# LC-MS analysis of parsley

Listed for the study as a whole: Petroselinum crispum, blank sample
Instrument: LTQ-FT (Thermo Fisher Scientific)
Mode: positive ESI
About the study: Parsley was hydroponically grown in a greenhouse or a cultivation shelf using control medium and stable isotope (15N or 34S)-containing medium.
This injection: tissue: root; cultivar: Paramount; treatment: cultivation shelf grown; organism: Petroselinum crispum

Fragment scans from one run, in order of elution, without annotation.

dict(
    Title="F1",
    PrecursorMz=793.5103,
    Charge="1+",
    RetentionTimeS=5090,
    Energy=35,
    mass=[776.3925, 777.2228, 762.6884, 717.6434, 719.4888, 551.3246, 604.7122, 558.3400, 770.7458, 578.4301, 493.4111, 750.1332, 371.0643, 647.6834],
    relInt=[100.0, 37.2, 19.8, 19.2, 17.5, 16.8, 15.5, 15.5, 15.4, 15.1, 14.8, 14.7, 13.9, 13.8]
)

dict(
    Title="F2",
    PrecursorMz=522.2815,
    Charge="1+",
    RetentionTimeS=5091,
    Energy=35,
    mass=[337.3049, 504.2567, 503.4290],
    relInt=[100.0, 12.8, 9.7]
)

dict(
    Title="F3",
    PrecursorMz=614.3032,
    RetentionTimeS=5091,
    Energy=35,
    mass=[596.4957, 595.4341, 419.4939, 567.6598, 492.7135, 555.1606, 597.4312, 515.5698, 369.2106, 604.9918, 486.8386, 569.3951, 577.8105, 523.3837],
    relInt=[100.0, 69.3, 43.2, 29.5, 24.4, 21.2, 17.1, 17.0, 16.3, 15.8, 15.3, 15.3, 14.3, 14.1]
)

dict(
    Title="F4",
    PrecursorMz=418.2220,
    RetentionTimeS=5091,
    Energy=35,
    mass=[390.3307, 300.2085, 272.2457, 400.2911, 278.1973, 399.3274, 188.1706, 244.2200, 318.2858, 401.3422, 362.4135],
    relInt=[100.0, 38.1, 34.7, 25.0, 10.3, 9.5, 7.3, 6.3, 4.9, 4.8, 4.3]
)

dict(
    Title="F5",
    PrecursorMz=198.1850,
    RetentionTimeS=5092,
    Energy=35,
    mass=[96.9134, 82.9736, 106.9434, 121.0109, 69.0107, 110.9662, 80.9784, 114.0088, 94.9722, 93.0594, 180.1097, 100.1106, 128.1569, 156.0965],
    relInt=[100.0, 96.8, 72.5, 67.3, 58.5, 54.4, 53.1, 49.0, 49.0, 42.5, 41.6, 41.1, 31.7, 24.5]
)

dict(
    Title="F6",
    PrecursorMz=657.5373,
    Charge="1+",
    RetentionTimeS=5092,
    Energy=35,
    mass=[639.6154, 474.4785, 640.7613, 519.5120, 475.6592, 286.3429, 599.0732, 597.5170, 329.1296, 647.8467, 446.6642, 527.5925, 270.1700, 613.4393],
    relInt=[100.0, 77.5, 28.5, 24.7, 18.3, 17.4, 17.3, 16.8, 15.6, 15.1, 14.2, 11.5, 10.6, 10.0]
)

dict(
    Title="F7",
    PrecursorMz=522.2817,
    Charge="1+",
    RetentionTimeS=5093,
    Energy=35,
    mass=[337.3367, 503.5782, 504.3581],
    relInt=[100.0, 12.2, 9.3]
)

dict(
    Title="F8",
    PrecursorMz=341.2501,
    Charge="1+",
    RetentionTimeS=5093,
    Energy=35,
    mass=[284.2628, 325.3203, 243.1389, 326.3454, 205.1238, 186.1325, 245.1056, 233.2288, 171.9308, 193.0697, 272.2929, 200.0290, 298.3608, 228.1895],
    relInt=[100.0, 60.4, 38.2, 36.5, 35.3, 24.9, 18.3, 16.1, 15.9, 15.2, 14.6, 12.0, 11.1, 11.1]
)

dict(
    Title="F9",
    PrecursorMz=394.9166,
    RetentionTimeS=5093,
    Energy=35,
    mass=[377.2918, 376.3050, 348.3057, 337.2463, 334.2985, 350.2935, 349.3071, 378.3231, 333.3400, 223.0921, 311.2598, 326.1769, 385.4479, 353.3374],
    relInt=[100.0, 76.3, 48.2, 16.0, 11.4, 10.9, 10.0, 9.4, 7.6, 7.3, 7.3, 7.1, 6.8, 6.6]
)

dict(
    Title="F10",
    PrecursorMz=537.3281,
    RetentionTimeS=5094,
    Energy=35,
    mass=[493.4073, 408.3254, 519.5043, 501.4944, 410.4954, 520.5007, 325.3277, 491.3943, 502.5278, 518.5497, 281.2520, 307.2897, 213.0026, 479.1332],
    relInt=[100.0, 84.4, 45.7, 44.0, 37.8, 17.8, 13.5, 12.1, 11.6, 11.4, 9.9, 8.1, 7.9, 5.9]
)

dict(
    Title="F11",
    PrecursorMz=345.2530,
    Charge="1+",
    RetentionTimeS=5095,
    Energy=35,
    mass=[286.2255, 328.2954, 162.0386, 206.0606, 205.0736, 207.1195, 189.0865, 148.0316, 188.1184, 174.1610, 159.9963, 161.1338, 300.3189, 176.0613],
    relInt=[100.0, 80.9, 78.8, 44.1, 43.7, 30.2, 29.7, 23.2, 23.0, 19.6, 19.0, 18.0, 11.4, 8.4]
)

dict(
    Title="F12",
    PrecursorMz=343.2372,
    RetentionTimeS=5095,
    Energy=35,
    mass=[284.2182, 243.1662, 325.3355, 205.1450, 326.2894, 186.0777, 200.0391, 245.0941, 193.1862, 272.2296, 172.0215, 219.1546, 233.1576, 244.1155],
    relInt=[100.0, 37.4, 36.8, 32.7, 28.0, 25.0, 16.4, 15.5, 13.9, 13.4, 11.8, 11.3, 10.9, 10.6]
)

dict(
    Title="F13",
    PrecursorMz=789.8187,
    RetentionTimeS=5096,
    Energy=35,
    mass=[771.5605, 547.5126, 772.5771, 604.6326, 733.4015, 512.2687, 743.2994, 757.6002, 530.7347, 683.5685, 446.0828, 453.5525, 542.7227, 729.8192],
    relInt=[100.0, 83.6, 43.0, 28.7, 27.8, 25.4, 24.4, 18.3, 17.9, 17.3, 17.2, 16.8, 16.5, 16.5]
)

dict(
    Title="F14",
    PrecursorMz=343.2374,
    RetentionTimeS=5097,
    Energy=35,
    mass=[284.2288, 243.1680, 205.1049, 326.3410, 186.1255, 325.3046, 245.2094, 200.1552, 272.2167, 193.0120, 172.0463, 233.1862, 228.0358, 219.1623],
    relInt=[100.0, 37.3, 29.2, 28.6, 27.6, 21.1, 16.5, 15.4, 14.0, 12.8, 12.3, 11.8, 11.0, 9.5]
)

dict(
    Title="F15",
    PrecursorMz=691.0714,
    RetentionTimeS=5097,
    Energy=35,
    mass=[672.4504, 673.5452, 448.4682, 662.5970, 654.8925, 516.1979, 607.5677, 399.3196, 346.3607, 644.6714, 613.7471, 674.7090, 579.4600, 449.6829],
    relInt=[100.0, 51.9, 39.5, 23.4, 21.0, 20.8, 18.3, 17.3, 15.9, 15.3, 14.8, 13.7, 13.0, 12.6]
)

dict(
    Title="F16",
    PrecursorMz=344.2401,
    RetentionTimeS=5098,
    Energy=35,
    mass=[284.1953, 243.1016, 205.1089, 326.2690, 186.1356, 285.2394, 245.1226, 200.1214, 244.1579, 162.0366, 172.0516, 272.2473, 193.0769, 286.3519],
    relInt=[100.0, 38.8, 37.3, 34.3, 29.7, 24.1, 17.0, 16.1, 15.6, 14.3, 12.8, 12.6, 12.5, 11.7]
)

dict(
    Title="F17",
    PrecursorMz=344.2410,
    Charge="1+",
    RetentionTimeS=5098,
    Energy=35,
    mass=[284.1878, 243.1230, 205.0244, 326.2782, 186.0568, 285.2087, 245.1650, 244.1380, 200.1300, 162.1505, 325.3305, 172.0636, 272.2434, 219.0923],
    relInt=[100.0, 44.8, 38.1, 35.2, 29.8, 28.2, 22.5, 17.7, 16.7, 16.2, 14.8, 14.4, 13.2, 13.2]
)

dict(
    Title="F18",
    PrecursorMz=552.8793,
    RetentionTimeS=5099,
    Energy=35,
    mass=[405.2650, 534.3417, 535.3599, 506.8824, 517.4444, 335.2462, 516.4199, 521.6655, 479.4849, 380.6694, 544.3400, 401.7315, 510.1522, 320.2162],
    relInt=[100.0, 94.0, 92.0, 39.8, 35.9, 30.5, 27.2, 25.9, 24.7, 21.8, 18.9, 18.7, 18.1, 16.5]
)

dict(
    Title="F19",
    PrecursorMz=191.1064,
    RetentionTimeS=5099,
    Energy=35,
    mass=[173.0561, 145.0591, 155.1196, 163.0640, 149.0482, 117.0789, 90.9857, 104.9964, 135.0745, 106.9596, 120.9333, 92.9823, 119.1372],
    relInt=[100.0, 63.3, 53.2, 49.6, 18.4, 15.9, 9.1, 8.6, 8.5, 7.8, 5.5, 5.2, 4.9]
)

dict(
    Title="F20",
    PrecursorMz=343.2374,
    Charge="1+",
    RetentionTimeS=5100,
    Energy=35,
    mass=[284.2428, 243.1641, 205.0611, 186.0771, 285.2705, 326.3002, 245.1476, 200.0919, 172.0584, 193.1501, 244.1716, 272.2170, 325.3914, 298.3641],
    relInt=[100.0, 44.2, 36.2, 30.9, 29.0, 26.2, 20.4, 15.7, 14.7, 14.3, 14.1, 13.4, 11.9, 9.7]
)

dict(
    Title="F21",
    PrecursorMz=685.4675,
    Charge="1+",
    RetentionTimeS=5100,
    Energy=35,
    mass=[667.5013, 503.2540, 653.8221, 668.5107, 429.2056, 467.5279, 495.3867, 625.5972, 658.3029, 641.5522, 627.2579, 654.6790, 493.4821, 311.1812],
    relInt=[100.0, 70.4, 61.4, 50.1, 43.9, 39.0, 31.5, 29.9, 28.5, 27.2, 24.7, 24.2, 23.8, 21.4]
)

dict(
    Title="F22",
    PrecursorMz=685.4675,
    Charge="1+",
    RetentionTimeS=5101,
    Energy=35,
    mass=[669.2454, 655.7003, 678.4154, 525.3685, 343.2028, 614.5911, 629.5459, 590.3932, 335.3697, 651.7133, 540.5847, 613.4462, 599.5939, 557.2936],
    relInt=[100.0, 30.3, 29.7, 27.4, 26.9, 21.1, 20.1, 19.6, 18.0, 17.6, 15.1, 14.8, 14.6, 14.6]
)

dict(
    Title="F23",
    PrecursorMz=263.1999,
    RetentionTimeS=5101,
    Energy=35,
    mass=[245.1792, 151.0851, 125.0733, 235.1823, 161.1312, 217.2021, 163.0605, 227.2039, 175.1398, 149.0503, 135.0122, 147.0183, 165.0642, 221.2015],
    relInt=[100.0, 57.8, 29.2, 23.8, 19.3, 13.6, 13.1, 12.9, 12.3, 11.8, 11.4, 11.2, 10.8, 10.4]
)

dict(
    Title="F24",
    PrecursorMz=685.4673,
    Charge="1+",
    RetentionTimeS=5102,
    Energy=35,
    mass=[667.4041, 493.4655, 649.5774, 513.9377, 459.3577, 653.6197, 525.1989, 623.7141, 502.9410, 341.2715, 642.8519, 666.6507, 584.5528, 365.1292],
    relInt=[100.0, 49.6, 37.0, 37.0, 36.0, 35.0, 29.5, 27.5, 25.3, 24.6, 24.2, 24.2, 22.6, 19.6]
)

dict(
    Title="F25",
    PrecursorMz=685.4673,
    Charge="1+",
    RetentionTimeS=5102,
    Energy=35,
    mass=[668.5452, 667.6758, 573.7281, 493.5041, 454.3070, 653.7601, 626.1093, 636.7153, 623.4106, 487.1837, 501.5073, 581.2099, 612.5599, 494.4549],
    relInt=[100.0, 77.4, 39.4, 27.1, 27.0, 26.6, 20.8, 20.5, 20.1, 19.3, 19.2, 18.8, 18.4, 18.4]
)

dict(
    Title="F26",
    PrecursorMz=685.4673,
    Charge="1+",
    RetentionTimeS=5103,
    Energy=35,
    mass=[669.1599, 670.0247, 382.3621, 661.4312, 620.3661, 515.4501, 398.8961, 625.0627, 599.5167, 459.2001, 641.3376, 457.3962, 342.1994, 530.4285],
    relInt=[100.0, 24.9, 23.6, 17.8, 17.5, 16.6, 16.5, 15.5, 15.1, 14.5, 14.4, 13.2, 12.7, 11.4]
)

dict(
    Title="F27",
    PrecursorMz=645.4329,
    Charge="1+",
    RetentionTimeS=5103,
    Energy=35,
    mass=[626.7466, 263.0974, 489.4658, 627.6081, 599.3127, 609.2249, 600.9496, 628.3652, 585.3608, 586.5524, 515.3101, 399.2197, 636.6091, 514.6871],
    relInt=[100.0, 44.2, 31.8, 29.7, 29.2, 20.4, 17.5, 16.4, 16.2, 14.2, 13.7, 13.5, 13.1, 12.9]
)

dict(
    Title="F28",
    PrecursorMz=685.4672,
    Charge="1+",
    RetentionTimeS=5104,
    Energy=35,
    mass=[667.5098, 523.7764, 493.4578, 343.3802, 657.5404, 668.5033, 429.9872, 555.5698, 560.4466, 345.2594, 639.3160, 636.9365, 385.1302, 653.5598],
    relInt=[100.0, 61.4, 53.2, 40.2, 35.7, 28.6, 25.6, 21.5, 21.1, 20.6, 19.5, 18.8, 18.3, 17.7]
)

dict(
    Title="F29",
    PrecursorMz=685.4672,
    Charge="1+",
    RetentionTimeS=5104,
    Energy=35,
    mass=[493.4651, 667.9178, 556.4943, 494.5352, 517.0151, 668.8847, 399.2427, 662.7636, 524.5984, 478.2948, 504.2378, 514.7494, 650.7224, 569.3105],
    relInt=[100.0, 87.3, 32.5, 32.3, 32.3, 30.9, 27.9, 26.8, 25.5, 25.4, 24.3, 23.7, 21.7, 20.2]
)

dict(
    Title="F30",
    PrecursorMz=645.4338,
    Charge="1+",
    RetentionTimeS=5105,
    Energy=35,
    mass=[627.4697, 626.5375, 263.0172, 489.3924, 549.1759, 556.8369, 455.1146, 586.5556, 473.1129, 322.6988, 599.1819, 311.1279, 376.1997, 350.3896],
    relInt=[100.0, 81.0, 50.1, 35.3, 28.9, 19.9, 18.9, 18.6, 16.7, 14.7, 14.5, 14.3, 13.0, 12.7]
)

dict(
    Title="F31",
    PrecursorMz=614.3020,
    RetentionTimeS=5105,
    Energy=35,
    mass=[595.4646, 596.4500, 453.3672, 343.3110, 567.5335, 569.5002, 327.7955, 443.2059, 541.3732, 597.5117, 525.2513, 539.2955, 418.5140, 582.9352],
    relInt=[100.0, 73.8, 50.6, 42.1, 36.3, 34.5, 34.3, 33.7, 33.6, 29.7, 28.1, 28.0, 26.1, 24.4]
)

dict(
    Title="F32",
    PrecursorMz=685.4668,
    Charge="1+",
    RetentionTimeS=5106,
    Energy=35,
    mass=[667.8137, 668.6766, 493.5233, 640.3865, 653.8430, 508.2227, 650.4582, 296.3074, 469.7362, 651.3024, 527.1855, 594.9168, 515.1700, 290.2775],
    relInt=[100.0, 80.5, 59.4, 42.2, 35.0, 32.3, 31.8, 27.1, 24.8, 22.9, 20.2, 18.2, 17.9, 16.6]
)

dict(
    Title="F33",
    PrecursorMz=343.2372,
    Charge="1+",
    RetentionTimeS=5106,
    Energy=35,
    mass=[285.2475, 244.1511, 327.2701, 206.1174, 243.1631, 286.2260, 186.0385, 245.1650, 187.0955, 205.1004, 284.2640, 326.2773, 246.1674, 328.2886],
    relInt=[100.0, 43.1, 36.8, 26.0, 22.7, 20.1, 18.3, 18.1, 18.0, 17.7, 15.1, 13.9, 13.3, 13.2]
)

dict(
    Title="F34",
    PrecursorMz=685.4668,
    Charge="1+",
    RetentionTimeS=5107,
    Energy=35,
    mass=[669.4111, 343.2963, 515.8294, 670.7348, 497.7996, 455.4597, 659.0505, 668.5806, 599.5604, 573.5235, 311.2412, 603.1647, 494.4276, 517.2297],
    relInt=[100.0, 52.4, 41.1, 37.8, 29.2, 28.2, 23.5, 22.9, 22.9, 22.7, 20.1, 18.0, 17.9, 15.3]
)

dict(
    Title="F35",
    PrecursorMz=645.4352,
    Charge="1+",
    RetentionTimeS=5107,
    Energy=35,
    mass=[627.4348, 626.4857, 263.2564, 244.9578, 473.3076, 585.2194, 586.7011, 609.7193, 502.4963, 599.0710, 343.2643, 536.4185, 616.7178, 344.2419],
    relInt=[100.0, 58.4, 44.8, 44.4, 37.5, 26.9, 25.3, 23.9, 21.4, 20.8, 19.6, 17.6, 16.5, 15.2]
)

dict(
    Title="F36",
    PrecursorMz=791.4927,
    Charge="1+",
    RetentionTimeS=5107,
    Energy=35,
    mass=[773.6099, 565.3570, 755.1071, 591.5068, 745.3120, 548.3066, 772.5640, 734.1479, 476.0016, 518.6068, 629.4830, 750.4785, 615.3326, 358.4220],
    relInt=[100.0, 27.3, 26.0, 24.7, 24.2, 21.1, 20.4, 20.4, 17.2, 16.8, 16.2, 15.0, 12.3, 11.9]
)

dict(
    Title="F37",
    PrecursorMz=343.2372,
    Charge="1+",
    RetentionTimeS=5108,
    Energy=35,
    mass=[285.2375, 327.3241, 244.1760, 243.2777, 206.1240, 187.0911, 245.1357, 186.0488, 286.3292, 205.1409, 284.2699, 246.2058, 326.2681, 201.0992],
    relInt=[100.0, 34.8, 34.4, 21.5, 20.0, 18.9, 17.0, 16.6, 16.3, 14.9, 14.7, 14.4, 12.7, 12.3]
)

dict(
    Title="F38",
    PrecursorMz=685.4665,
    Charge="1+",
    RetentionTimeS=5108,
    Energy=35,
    mass=[669.4617, 516.4208, 343.4188, 521.7238, 625.3859, 363.1188, 525.5978, 344.2769, 668.5237, 627.5867, 585.2426, 426.1271, 515.2578, 409.3036],
    relInt=[100.0, 90.1, 54.6, 47.9, 41.7, 39.6, 34.9, 32.4, 31.4, 30.8, 29.7, 29.0, 28.2, 27.3]
)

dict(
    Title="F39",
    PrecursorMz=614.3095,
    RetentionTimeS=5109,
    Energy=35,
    mass=[453.3951, 595.4435, 596.5133, 570.5475, 568.5054, 597.6646, 423.3974, 483.5786, 571.7557, 419.3357, 554.5970, 579.2934, 567.7269, 381.2197],
    relInt=[100.0, 90.4, 53.1, 41.6, 30.0, 27.5, 25.8, 25.1, 23.1, 23.0, 20.2, 19.4, 19.2, 18.9]
)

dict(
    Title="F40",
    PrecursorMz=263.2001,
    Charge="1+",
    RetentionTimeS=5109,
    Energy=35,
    mass=[245.1944, 151.0264, 124.9848, 235.2064, 217.2600, 161.0568, 227.2344, 175.0259, 147.1368, 135.0879, 221.0984, 163.0801, 203.1196, 149.1466],
    relInt=[100.0, 66.8, 29.0, 22.7, 22.1, 18.5, 16.9, 16.6, 14.5, 13.3, 12.5, 12.2, 11.2, 10.8]
)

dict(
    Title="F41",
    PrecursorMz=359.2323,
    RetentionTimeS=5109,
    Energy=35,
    mass=[342.3193, 341.3201, 331.4064, 193.1104, 300.2203, 314.2593, 324.3348, 330.4072],
    relInt=[100.0, 73.8, 26.8, 18.6, 12.0, 10.2, 5.1, 4.7]
)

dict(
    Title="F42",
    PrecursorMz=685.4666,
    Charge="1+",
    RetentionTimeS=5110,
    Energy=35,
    mass=[668.9133, 654.6721, 516.1663, 494.3858, 669.6447, 477.5173, 640.6983, 625.4280, 485.7503, 670.5461, 627.5544, 344.4198, 501.4575, 655.7603],
    relInt=[100.0, 75.6, 72.9, 71.3, 57.8, 39.5, 34.2, 34.1, 34.1, 31.5, 27.1, 26.3, 25.5, 24.6]
)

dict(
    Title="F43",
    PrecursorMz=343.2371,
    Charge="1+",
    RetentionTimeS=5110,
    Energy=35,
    mass=[285.2686, 244.1557, 327.3073, 243.1460, 206.0581, 187.0798, 245.1626, 286.3448, 205.1167, 186.0527, 246.1654, 284.2595, 273.2145, 326.3192],
    relInt=[100.0, 35.6, 32.1, 23.7, 22.4, 20.6, 18.0, 17.2, 16.5, 15.1, 14.6, 13.7, 11.6, 11.1]
)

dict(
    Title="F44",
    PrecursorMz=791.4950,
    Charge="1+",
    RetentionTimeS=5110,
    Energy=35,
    mass=[773.6482, 774.8425, 419.2225, 772.5295, 413.1747, 587.0865, 613.4911, 549.3587, 660.7183, 758.7578, 547.3681, 332.6525, 675.5605, 747.6346],
    relInt=[100.0, 46.7, 35.4, 35.3, 27.5, 25.3, 23.6, 21.7, 20.8, 19.6, 18.8, 18.3, 17.0, 16.7]
)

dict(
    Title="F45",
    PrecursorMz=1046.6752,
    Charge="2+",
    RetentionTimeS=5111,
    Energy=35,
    mass=[1028.3499, 875.4498, 1002.5662, 704.7605, 704.0968, 1029.2168, 1014.5254, 699.4662, 725.5745, 943.2407, 982.9818, 793.6057, 932.4556, 1003.4751],
    relInt=[100.0, 57.1, 39.7, 34.5, 33.5, 27.5, 24.0, 24.0, 19.4, 18.8, 18.4, 17.5, 17.1, 15.6]
)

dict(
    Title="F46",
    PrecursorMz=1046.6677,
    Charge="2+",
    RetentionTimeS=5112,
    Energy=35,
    mass=[704.5011, 917.5328, 703.1607, 411.2857, 1000.2280, 517.7960, 616.3547, 341.3215, 1003.4048, 343.1341, 397.6189, 325.8710, 1028.6316, 1029.5739],
    relInt=[100.0, 36.7, 35.6, 35.3, 34.7, 31.8, 31.6, 28.5, 25.6, 24.8, 24.2, 23.8, 23.3, 23.3]
)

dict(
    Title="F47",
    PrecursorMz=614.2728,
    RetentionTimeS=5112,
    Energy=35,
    mass=[595.5916, 523.4771, 570.5618, 596.4445, 453.5475, 343.3751, 540.2532, 539.2161, 442.5287, 369.2916, 551.4562, 569.4031, 443.3010, 544.2276],
    relInt=[100.0, 74.6, 70.4, 58.4, 43.8, 42.4, 36.6, 32.9, 29.2, 28.9, 28.7, 28.2, 26.7, 21.5]
)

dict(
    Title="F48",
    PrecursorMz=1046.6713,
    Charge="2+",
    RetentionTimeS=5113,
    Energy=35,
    mass=[704.8262, 1003.6375, 1029.4100, 955.4084, 875.3748, 920.8057, 487.0731, 665.6488, 815.3140, 871.9633, 1002.4797, 447.3052, 876.1649, 486.2323],
    relInt=[100.0, 67.4, 37.2, 26.9, 26.0, 19.4, 18.8, 15.4, 15.2, 15.1, 15.0, 15.0, 13.1, 13.0]
)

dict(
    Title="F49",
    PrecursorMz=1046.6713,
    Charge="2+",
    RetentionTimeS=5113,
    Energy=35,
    mass=[1028.6588, 1002.3750, 486.0960, 439.4704, 396.2222, 994.0161, 833.6422, 686.4675, 989.9795, 890.2266, 1369.5715, 1022.9275, 988.5659, 419.0428],
    relInt=[100.0, 56.0, 50.4, 33.2, 26.6, 26.0, 25.0, 25.0, 24.9, 23.9, 23.5, 23.4, 22.9, 22.3]
)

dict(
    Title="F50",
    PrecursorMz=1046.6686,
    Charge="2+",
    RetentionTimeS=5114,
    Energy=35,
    mass=[704.5386, 323.8947, 1676.1818, 1030.0282, 623.5447, 1003.1718, 987.9000, 487.1559, 613.4705, 942.3516, 537.4246, 973.1647, 968.9020, 798.1350],
    relInt=[100.0, 29.0, 28.1, 26.6, 24.8, 21.3, 19.7, 19.4, 15.7, 15.4, 15.3, 14.9, 14.4, 14.2]
)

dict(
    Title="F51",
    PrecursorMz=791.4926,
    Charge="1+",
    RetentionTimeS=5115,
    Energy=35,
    mass=[774.4785, 772.7833, 759.4528, 773.6623, 706.0207, 650.3903, 444.4122, 588.5615, 591.3438, 662.6016, 511.3896, 428.4880, 468.4117, 729.3801],
    relInt=[100.0, 95.4, 50.4, 46.2, 43.3, 34.7, 34.3, 31.7, 29.7, 25.4, 25.3, 24.6, 23.4, 23.3]
)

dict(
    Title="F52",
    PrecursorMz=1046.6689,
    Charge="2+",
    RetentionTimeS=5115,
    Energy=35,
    mass=[1002.3705, 626.6133, 984.3461, 417.7142, 954.5522, 872.8146, 1030.8153, 721.1929, 928.4777, 973.2365, 822.9377, 890.4869, 941.3008, 427.3602],
    relInt=[100.0, 64.1, 60.2, 47.1, 47.1, 46.9, 42.9, 42.5, 41.1, 39.6, 39.3, 38.7, 36.9, 34.4]
)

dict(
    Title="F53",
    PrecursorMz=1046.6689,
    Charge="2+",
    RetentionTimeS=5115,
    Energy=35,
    mass=[705.0980, 1003.3647, 1001.3372, 744.7736, 593.3428, 451.6848, 947.5261, 905.8386, 961.5042, 325.1374, 986.7039, 672.5358, 447.7586, 682.6314],
    relInt=[100.0, 89.3, 89.1, 53.1, 40.7, 37.4, 33.5, 33.0, 32.8, 32.0, 31.2, 29.0, 28.5, 27.8]
)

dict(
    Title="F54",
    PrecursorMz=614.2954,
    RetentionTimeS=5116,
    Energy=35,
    mass=[596.4608, 595.5633, 569.5369, 443.1370, 359.2599, 341.4114, 568.2802, 570.7722, 552.4834, 597.2405, 419.6923, 439.2136, 483.3432, 285.3043],
    relInt=[100.0, 60.3, 43.0, 41.7, 32.2, 25.2, 21.0, 18.7, 18.2, 17.7, 16.9, 16.7, 15.9, 15.2]
)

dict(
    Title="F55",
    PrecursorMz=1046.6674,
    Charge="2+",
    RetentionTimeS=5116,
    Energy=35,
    mass=[1014.5537, 1010.8842, 704.4112, 853.1432, 992.5781, 866.5112, 975.2635, 1028.5007, 343.2682, 524.7794, 781.7875, 917.5109, 916.5757, 912.7722],
    relInt=[100.0, 75.5, 43.7, 43.2, 36.6, 34.7, 34.5, 26.6, 26.3, 25.9, 24.4, 19.8, 19.0, 19.0]
)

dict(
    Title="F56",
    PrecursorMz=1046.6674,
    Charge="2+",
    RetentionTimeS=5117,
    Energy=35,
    mass=[1003.6794, 705.1677, 648.8262, 1443.2491, 433.1500, 876.5540, 705.7740, 1048.5386, 675.6819, 990.7407, 1015.6138, 833.8296, 659.8695, 763.5676],
    relInt=[100.0, 96.0, 67.0, 48.7, 43.4, 41.7, 37.8, 36.3, 30.7, 27.9, 27.7, 26.1, 24.9, 24.4]
)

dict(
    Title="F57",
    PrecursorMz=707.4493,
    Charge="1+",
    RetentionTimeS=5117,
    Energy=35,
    mass=[535.2922, 536.0490, 534.4315, 365.3787, 689.6190, 688.6039, 671.4534, 591.6916, 642.3304, 479.3880, 377.4197, 575.5164, 655.5385, 464.4467],
    relInt=[100.0, 41.3, 23.9, 20.5, 14.0, 11.0, 8.5, 8.4, 8.4, 8.3, 8.0, 6.9, 5.9, 5.6]
)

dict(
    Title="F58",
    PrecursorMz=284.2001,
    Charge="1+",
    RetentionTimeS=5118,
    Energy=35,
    mass=[186.0905, 242.2143, 200.0851, 147.9978, 172.0325, 256.2362, 214.1427, 160.0441, 267.2378, 255.1430, 199.1292, 174.0863, 228.1586, 185.0608],
    relInt=[100.0, 61.2, 45.7, 40.5, 32.6, 26.9, 26.8, 20.9, 16.4, 16.3, 14.6, 14.3, 14.2, 14.0]
)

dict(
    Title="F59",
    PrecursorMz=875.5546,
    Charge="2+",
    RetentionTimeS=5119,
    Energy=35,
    mass=[704.3864, 533.5288],
    relInt=[100.0, 22.1]
)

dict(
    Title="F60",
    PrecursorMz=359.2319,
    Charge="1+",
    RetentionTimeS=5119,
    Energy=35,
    mass=[342.3875, 331.3574, 340.7133, 314.2809, 300.2639, 193.0967, 330.3482, 324.2241, 282.2162, 276.1281],
    relInt=[100.0, 31.6, 25.2, 17.2, 16.7, 14.7, 6.0, 5.9, 5.7, 5.4]
)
